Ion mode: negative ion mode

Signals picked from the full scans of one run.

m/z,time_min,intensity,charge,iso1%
451.327,14.15,1.3e1,-,-
104.936,14.15,6.3e0,-,-
206.975,14.15,5.1e0,-,-
714.204,14.16,1.0e1,-,-
126.933,14.16,8.1e0,-,-
134.895,14.17,3.4e1,-,-
685.489,14.17,1.6e1,-,-
197.862,14.17,1.0e1,-,-
129.943,14.19,7.1e0,-,-
128.932,14.21,6.1e0,-,-
102.951,14.22,1.8e1,-,-
136.893,14.22,1.0e1,-,-
216.862,14.23,2.1e1,-,-
297.247,14.23,5.1e0,-,-
169.881,14.24,8.1e0,-,-
114.939,14.25,3.0e1,-,-
118.905,14.25,5.1e0,-,-
485.288,14.26,3.4e1,-,-
128.930,14.28,7.1e0,-,-
112.990,14.29,1.9e1,-,-
136.895,14.29,1.2e1,-,-
102.935,14.30,2.2e1,-,-
325.188,14.30,2.1e1,-,-
201.855,14.31,1.0e1,-,-
744.540,14.31,7.1e0,-,-
134.897,14.33,2.7e1,-,-
707.476,14.33,4.4e1,-,-
200.865,14.37,3.3e1,-,-
102.943,14.37,2.3e1,-,-
118.930,14.37,1.7e1,-,-
344.872,14.37,8.1e0,-,-
683.504,14.38,2.0e1,-,-
112.987,14.38,1.8e1,-,-
189.857,14.38,1.0e1,-,-
128.934,14.38,1.3e1,-,-
173.933,14.38,8.1e0,-,-
475.815,14.38,6.1e0,-,-
137.011,14.39,1.9e1,-,-
697.492,14.39,1.9e1,-,-
486.298,14.39,1.2e1,-,-
